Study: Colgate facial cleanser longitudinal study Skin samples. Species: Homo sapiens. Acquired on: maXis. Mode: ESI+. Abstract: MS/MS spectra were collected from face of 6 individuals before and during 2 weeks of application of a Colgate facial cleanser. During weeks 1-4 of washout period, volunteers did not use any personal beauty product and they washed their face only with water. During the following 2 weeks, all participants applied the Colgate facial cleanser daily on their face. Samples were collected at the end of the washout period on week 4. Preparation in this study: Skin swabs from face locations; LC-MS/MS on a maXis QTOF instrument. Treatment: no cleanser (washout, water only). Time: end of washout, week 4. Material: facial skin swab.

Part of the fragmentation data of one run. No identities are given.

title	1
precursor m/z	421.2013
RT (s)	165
m/e,INTENSITY
145.0483,5
150.0285,5
158.9903,3
161.0722,4
167.0570,4
167.1039,5
174.1026,5
193.0879,4
195.0995,3
205.0963,3
217.0099,5
249.1135,12
250.1123,3
255.1206,3
260.0905,4
265.1135,8
290.1650,10
298.0978,3
312.1362,4
313.0832,4
327.1721,3
347.0934,6
355.0415,4
355.1655,5
356.1609,3
360.0948,5
370.1915,3
379.1263,4
385.1503,3
387.2108,3
402.2766,3
403.1349,3
403.1826,7
403.2279,4
405.2116,5
421.2023,100

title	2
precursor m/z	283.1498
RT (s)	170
m/e,INTENSITY
87.0493,77
95.0493,73
109.0661,55
120.0784,45
121.0989,56
123.0408,100
124.0427,62
127.1145,61
133.0787,41
139.0696,73
139.1070,72
157.1173,42
165.0477,62
167.0684,95
170.9718,44
179.0705,47
181.0470,99
183.0992,57
187.1140,59
190.1052,81
195.0950,57
206.1203,69
207.0980,57
208.1341,62
209.1625,39
221.1364,53
223.0990,39
225.0980,77
229.1157,51
236.1289,43
243.2363,80
247.1700,66
263.1275,76
267.1594,77
278.0189,48
281.1300,67

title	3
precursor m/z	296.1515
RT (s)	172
m/e,INTENSITY
89.0568,39
133.0556,44
133.0862,69
137.0512,64
139.0458,66
139.1106,33
155.0164,34
169.0378,58
174.0600,30
177.1127,33
181.0486,100
182.0490,59
184.0584,67
189.1106,52
207.1033,63
213.1819,34
225.0779,13
235.0735,55
239.1396,23
239.2275,16
252.0398,48
253.0741,55
257.2486,57
259.1388,75
261.0450,28
270.0689,48
277.1496,53
278.1429,30
279.1435,31
294.1324,37
294.1624,32

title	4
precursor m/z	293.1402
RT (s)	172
m/e,INTENSITY
120.0558,35
121.1030,44
133.0831,47
135.0808,34
139.0488,41
161.0692,50
173.0897,38
190.0780,53
206.0232,38
206.1389,37
217.1073,53
226.9329,29
227.1006,30
233.0675,100
235.8476,12
251.0774,35
251.1002,35
257.1769,35
258.1462,37
277.0893,65
291.1158,40
291.1503,24

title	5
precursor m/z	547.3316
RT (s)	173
m/e,INTENSITY
89.0606,28
131.0819,11
133.0836,55
141.0927,12
158.1143,11
177.1074,44
181.0843,10
205.1363,14
221.1319,18
227.1214,11
230.0760,16
233.1286,12
247.1227,11
251.0872,10
255.1115,10
265.1406,15
267.1608,18
283.1604,14
285.1306,11
293.1309,18
301.1000,12
305.1389,15
323.1466,10
331.1526,11
335.1796,10
338.1143,11
343.1044,10
345.2303,17
365.1550,10
383.1242,11
443.1653,11
488.1919,11
545.2012,13
545.2868,13
545.3743,13
547.3252,100

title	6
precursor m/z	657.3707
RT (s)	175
m/e,INTENSITY
130.0807,2
133.0725,5
137.0674,3
139.0512,3
165.0813,3
207.1054,4
225.0725,3
235.0626,5
239.0929,3
249.1215,3
267.0925,3
267.1576,8
273.0876,4
296.0459,3
301.1144,3
315.0247,3
319.0757,3
321.1731,3
325.0607,4
327.0537,4
327.1950,3
345.1797,3
347.2318,2
355.1142,3
367.2044,3
372.0345,3
373.0786,4
375.1966,3
393.2046,4
413.1396,3
416.2073,4
453.2132,3
534.3660,3
559.1252,3
655.1581,4
657.3738,100

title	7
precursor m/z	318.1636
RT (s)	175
m/e,INTENSITY
89.0607,73
95.0487,25
107.0475,28
131.0661,23
133.0857,85
134.0823,31
135.0430,22
150.0586,30
155.0981,29
161.0988,26
163.0735,24
175.0693,23
177.1094,38
181.0459,55
187.0892,18
187.1089,31
189.1145,21
199.0768,32
217.0210,30
222.1434,33
223.1549,24
246.1617,33
265.0355,23
265.1582,20
270.1978,23
277.0707,31
280.1542,32
283.0408,25
283.1527,29
291.0415,31
299.1195,25
299.2660,23
301.1944,17
302.1451,24
315.9309,37
318.1620,100

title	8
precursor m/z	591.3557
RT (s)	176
m/e,INTENSITY
89.0575,14
123.0448,3
131.0693,3
133.0871,51
151.0747,3
160.0468,3
175.0940,7
177.1114,35
178.1185,11
197.0699,3
205.1431,3
213.0753,3
221.1353,12
222.1400,3
239.1331,3
263.1572,2
265.1643,10
283.1422,3
283.1654,5
293.1292,4
309.1446,3
309.1935,8
313.1211,2
327.1908,9
328.2042,3
353.2166,8
354.2310,3
356.2400,4
359.7075,3
371.2279,4
372.2505,2
397.2498,7
529.3322,3
547.3292,7
573.3648,3
591.3639,100

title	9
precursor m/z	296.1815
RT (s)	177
m/e,INTENSITY
89.0589,82
90.0621,16
117.0896,15
132.0557,19
133.0814,100
134.1013,11
145.0470,14
145.0639,18
150.1340,20
153.0693,12
157.0580,21
174.9628,15
177.1121,30
182.0773,13
200.1127,17
207.0772,30
211.0698,12
222.1237,15
223.0795,17
231.1479,13
234.1948,14
237.2129,13
239.2213,12
249.1543,18
250.0843,12
252.1030,14
253.0889,17
255.1355,11
257.2382,15
257.2542,19
265.1723,30
267.1348,15
275.2555,13
277.0890,12
277.1284,16
279.2358,12

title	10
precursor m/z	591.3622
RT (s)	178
m/e,INTENSITY
89.0582,50
123.0435,12
133.0826,94
136.0856,12
147.0770,12
151.0981,13
159.1027,15
177.1120,41
178.1180,14
189.1253,17
201.1135,13
202.0472,12
221.1364,17
232.1293,13
235.0976,11
253.0839,10
254.9963,12
267.1660,13
291.1526,13
293.1250,14
294.1294,12
305.1354,13
327.2040,12
331.1881,11
337.1524,14
338.2113,10
340.1927,14
362.1536,16
397.2408,11
409.1750,11
427.1744,14
427.9191,12
445.1901,28
446.1856,11
575.2796,13
591.3626,100

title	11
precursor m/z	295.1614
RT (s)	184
m/e,INTENSITY
117.0698,7
121.0347,9
130.0402,6
139.0495,11
156.0736,5
159.0589,8
163.0750,5
183.0622,11
185.1219,6
191.0953,8
196.1090,9
199.0689,7
211.0795,4
222.1455,4
225.0430,6
228.1559,6
231.1001,2
247.1423,4
249.1661,5
252.0869,6
255.1200,9
255.8586,3
261.1539,6
267.1436,5
268.2245,6
271.0355,4
273.1118,5
277.1472,4
278.1897,4
291.0399,5
293.1331,11
295.1652,100

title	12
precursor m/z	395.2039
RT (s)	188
m/e,INTENSITY
133.0842,11
149.0560,5
149.0959,2
157.0770,3
177.1079,3
179.0671,4
189.0918,3
196.1212,1
207.1214,3
209.0902,4
210.1178,5
227.0508,3
233.1358,3
237.1581,4
247.1042,3
251.1283,3
252.0733,3
265.1581,4
271.0874,3
303.1781,2
307.1331,2
327.1053,3
335.1823,4
352.1204,2
375.1900,2
376.2978,1
377.1639,3
379.1418,1
393.1411,3
393.1840,1
393.2101,2
393.2339,3
395.2066,100

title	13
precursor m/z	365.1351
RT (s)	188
m/e,INTENSITY
89.0618,12
110.0718,20
122.0269,8
133.0840,22
137.0567,10
163.0822,12
164.0801,12
165.1294,13
167.0710,8
177.1077,14
178.1133,12
187.0926,15
189.1321,10
191.0722,9
203.1374,13
225.1128,8
240.0267,10
243.0892,8
250.1104,8
251.1230,17
255.0600,10
257.0721,10
275.1266,10
276.1133,9
296.1377,12
299.1308,11
315.2211,8
317.1978,11
319.1468,23
323.8580,10
341.1843,9
345.1680,13
346.1516,17
363.1779,17
363.2341,10
365.1363,100

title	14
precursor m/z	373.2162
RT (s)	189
m/e,INTENSITY
88.0434,7
89.0601,49
95.0838,7
117.0913,5
133.0858,53
135.1001,5
137.0621,8
149.0563,11
151.1400,6
159.0772,6
160.1334,5
161.0594,5
175.1468,6
177.0552,6
177.1110,30
178.1110,7
188.1021,10
189.1153,7
193.1557,19
207.1292,5
210.1138,8
211.1670,100
212.1678,19
221.1312,11
235.1116,4
244.1555,6
252.1466,5
259.1128,6
281.1349,4
283.1703,8
309.1033,5
325.1552,4
327.1988,5
341.1418,5
371.1668,8
371.2068,5

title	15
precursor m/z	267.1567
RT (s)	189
m/e,INTENSITY
95.0867,12
109.0653,5
125.0985,5
154.9595,2
181.1279,4
191.1085,5
205.0735,4
207.0989,4
208.1055,2
209.1158,23
209.2524,3
212.7523,1
217.1942,3
223.1236,3
231.1320,6
239.1430,4
244.0668,5
249.1158,28
249.1627,6
251.1299,5
251.2296,5
255.1303,5
265.1420,5
267.1545,100

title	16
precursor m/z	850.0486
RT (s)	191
m/e,INTENSITY
132.1000,12
166.9307,14
175.1057,13
229.1509,12
235.1118,11
238.9699,10
247.0078,12
247.9206,9
262.0656,9
267.2209,11
281.1288,11
290.8952,11
310.2259,12
315.9061,10
324.9324,12
327.1459,9
327.9758,10
328.9434,11
364.0117,10
431.9851,14
451.9395,13
463.3029,12
563.9857,16
627.9741,9
629.2859,9
635.9388,13
635.9738,12
656.9430,9
669.2444,9
675.9413,11
676.0167,12
687.2289,12
807.9766,88
808.0166,100
808.9849,18
809.0437,33

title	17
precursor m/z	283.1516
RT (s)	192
m/e,INTENSITY
97.0995,10
125.0922,11
125.1427,2
156.0971,7
219.0268,8
225.0850,7
228.0397,6
231.1711,6
237.2173,9
241.2106,6
243.2318,5
244.2435,12
247.1411,6
264.1628,5
265.1753,10
281.0960,7
281.1702,9
283.1479,100

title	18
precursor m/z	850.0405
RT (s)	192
m/e,INTENSITY
131.0475,5
179.1177,5
189.0408,5
205.1229,6
228.9166,7
234.9641,6
236.9549,8
269.9284,5
299.9271,5
319.9341,9
338.9270,5
339.9396,5
373.0528,6
411.9504,5
436.9572,7
445.1611,5
451.9551,5
454.2415,5
465.2409,6
541.0682,6
543.1982,5
543.9554,7
545.6399,5
563.9572,5
575.2292,6
586.2490,5
618.1465,5
628.9694,5
675.9503,7
675.9846,12
695.9934,10
807.0751,5
808.0049,100
809.0010,18
847.4562,15
850.0500,37

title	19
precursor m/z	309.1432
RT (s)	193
m/e,INTENSITY
121.0419,2
133.0833,1
137.0979,1
151.0356,2
152.0807,1
165.0869,1
167.1471,1
215.0415,1
216.1213,1
223.1112,1
231.1319,1
245.0620,1
247.1371,3
251.1200,1
263.2003,1
265.2645,1
273.1262,2
273.1879,1
275.2138,1
278.2206,1
287.0475,1
290.1847,1
291.1321,59
292.1345,10
292.1829,1
293.2097,1
304.1797,1
307.1441,7
309.1425,100

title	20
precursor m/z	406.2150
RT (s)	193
m/e,INTENSITY
89.0563,26
121.0366,94
133.0914,61
147.1207,43
149.0604,60
150.0944,81
166.1099,88
173.1199,89
177.1098,74
193.0562,59
196.0759,100
199.1043,74
206.1105,74
207.1239,77
215.1064,81
235.1449,52
244.1753,48
273.1150,25
279.1191,37
280.1041,64
283.1637,57
308.1921,75
327.2163,63
329.1664,64
349.1899,46
360.1872,65
362.0812,49
363.1816,33
364.1902,42
369.2303,41
387.2600,31
404.1371,47
404.1997,74

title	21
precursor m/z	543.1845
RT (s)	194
m/e,INTENSITY
109.0196,7
121.1014,6
158.0948,9
175.0872,7
181.0500,100
182.0556,10
185.0738,17
193.1413,8
195.0990,7
200.0486,7
230.9907,7
245.0967,8
246.1395,10
247.0927,6
247.1386,6
283.1621,6
289.1288,7
290.1772,6
299.1452,7
301.1042,8
315.0796,6
319.1221,6
325.0930,11
341.2142,8
343.0711,7
343.1103,20
360.8919,7
381.1345,7
411.9328,6
413.1283,6
452.4847,6
461.1429,6
473.9333,7
504.3740,9
527.1711,7
541.2520,6

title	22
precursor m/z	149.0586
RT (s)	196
m/e,INTENSITY
105.0328,10
121.0271,4
122.0235,1
149.0578,100

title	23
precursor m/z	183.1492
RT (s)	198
m/e,INTENSITY
113.9617,9
119.0904,11
125.0969,16
131.9691,10
140.1026,14
141.9585,40
156.1398,100
159.9700,43
163.0269,7
164.0751,4
165.0888,14
165.1263,6
170.0553,13
177.9772,23
183.1459,72

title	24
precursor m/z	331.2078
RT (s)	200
m/e,INTENSITY
142.0556,5
147.0486,9
149.0350,5
149.0600,11
153.0098,5
155.1088,5
169.0433,6
173.1072,5
181.1201,4
223.1139,5
233.1339,3
251.1564,5
270.2001,2
272.0993,5
275.1552,2
279.3117,2
287.1605,5
298.1587,4
299.1412,4
303.0862,3
306.0684,2
313.2534,1
315.1374,3
329.1927,9
329.2472,4
331.2065,100

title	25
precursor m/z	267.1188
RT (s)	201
m/e,INTENSITY
109.1024,5
111.1117,9
123.1152,6
124.1123,7
163.0713,6
173.0913,8
177.0208,6
184.9885,10
191.1145,8
199.1695,11
207.1672,5
210.1970,7
221.0913,8
221.1154,7
227.2214,7
231.1389,8
233.2164,4
249.1494,9
249.1724,8
263.0550,9
265.1339,6
267.1206,100

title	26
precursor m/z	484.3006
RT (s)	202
m/e,INTENSITY
103.0375,15
134.0412,14
149.0501,13
175.0934,16
177.0524,48
188.1032,11
207.1013,16
210.1204,16
213.1467,13
217.0858,12
225.1506,11
227.1059,14
227.9943,14
233.0586,16
237.9928,15
265.1434,13
277.9756,13
313.0855,12
320.9346,11
330.1053,23
332.1281,12
337.1158,23
363.1825,11
373.2448,14
375.1831,16
391.2119,12
395.1693,11
409.2004,15
422.2950,11
424.1784,16
430.2212,12
453.0653,11
468.3485,14
481.2543,22
482.2705,15
484.3051,100

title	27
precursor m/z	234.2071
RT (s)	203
m/e,INTENSITY
113.0997,26
123.0774,13
160.0875,15
186.1882,12
217.0687,17
217.1214,29
231.1394,21
234.2033,100

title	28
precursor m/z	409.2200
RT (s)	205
m/e,INTENSITY
109.0251,83
165.1232,94
166.0053,52
167.0755,63
173.0964,31
185.1732,89
194.0877,100
207.1454,62
207.9166,54
213.1288,52
219.1387,45
227.1647,44
233.0814,41
241.0806,52
251.1248,35
253.1458,57
261.1057,60
290.0931,63
301.1360,56
309.1581,55
323.1476,30
331.1422,35
332.2066,39
333.1852,97
337.1671,48
345.1016,38
352.2135,47
370.1049,35
389.1108,40
391.1839,39
391.2198,46
391.2513,68
393.7437,31
407.1533,36
407.1920,92
407.2357,100

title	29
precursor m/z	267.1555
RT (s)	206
m/e,INTENSITY
95.0852,42
129.8871,17
209.1157,55
209.1929,58
233.0789,38
235.1988,62
237.1420,37
243.9774,81
245.9670,54
246.0615,74
249.1101,78
249.1387,100
261.0976,67

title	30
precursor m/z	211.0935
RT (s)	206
m/e,INTENSITY
106.0357,7
133.9716,15
139.0726,9
149.0603,21
156.0733,8
166.0858,12
169.1120,13
211.0955,100
